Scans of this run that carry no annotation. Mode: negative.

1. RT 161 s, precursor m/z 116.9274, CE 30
VS [50-100%]: m/z 116.9272
S [15-50%]: m/z 99.9246
W [0-4%]: m/z 90.0084

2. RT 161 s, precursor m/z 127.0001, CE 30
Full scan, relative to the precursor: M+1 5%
VS [50-100%]: m/z 93.4431,103.2575

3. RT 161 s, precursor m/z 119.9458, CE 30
VS [50-100%]: m/z 110.9815,112.0060,116.9386

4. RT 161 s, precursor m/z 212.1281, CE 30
VS [50-100%]: m/z 148.1122
S [15-50%]: m/z 92.0493,136.0427,141.0004,146.0965,156.0115
M [4-15%]: m/z 134.0271

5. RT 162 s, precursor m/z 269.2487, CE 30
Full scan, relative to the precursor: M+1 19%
VS [50-100%]: m/z 269.2486
W [0-4%]: m/z 186.9559,187.0094

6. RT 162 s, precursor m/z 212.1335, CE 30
VS [50-100%]: m/z 148.1121
S [15-50%]: m/z 92.0493,136.0426,141.0004,146.0963,156.0116
M [4-15%]: m/z 134.0269

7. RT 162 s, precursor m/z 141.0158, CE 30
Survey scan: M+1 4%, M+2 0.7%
VS [50-100%]: m/z 95.3083,141.0194
S [15-50%]: m/z 74.1897,112.4704

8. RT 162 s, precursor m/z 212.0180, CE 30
VS [50-100%]: m/z 148.1122
S [15-50%]: m/z 92.0493,136.0426,141.0003,146.0965,156.0113

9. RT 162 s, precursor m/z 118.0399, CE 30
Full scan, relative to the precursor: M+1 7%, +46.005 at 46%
VS [50-100%]: m/z 91.0290,118.0387
S [15-50%]: m/z 100.9249
M [4-15%]: m/z 70.9364

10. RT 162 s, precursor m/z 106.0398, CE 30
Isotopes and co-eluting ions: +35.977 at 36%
VS [50-100%]: m/z 106.0398
W [0-4%]: m/z 93.0318

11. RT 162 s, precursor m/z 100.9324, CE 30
VS [50-100%]: m/z 99.9246,100.9323
W [0-4%]: m/z 100.9663

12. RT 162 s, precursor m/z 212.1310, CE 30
VS [50-100%]: m/z 148.1122
S [15-50%]: m/z 92.0494,136.0427,141.0006,146.0966,156.0117
M [4-15%]: m/z 134.0270

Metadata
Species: Homo sapiens
Acquired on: Thermo Q Exactive HF hybrid Orbitrap
Preparation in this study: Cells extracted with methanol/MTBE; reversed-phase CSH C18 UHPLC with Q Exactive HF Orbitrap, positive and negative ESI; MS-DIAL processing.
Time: 6 days
Method: reversed phase C18, negative mode
Genotype: HADHA knockout
Treatment: fatty acid supplementation
Material: iPSC-derived cardiomyocytes
Mass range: lowmz
Title: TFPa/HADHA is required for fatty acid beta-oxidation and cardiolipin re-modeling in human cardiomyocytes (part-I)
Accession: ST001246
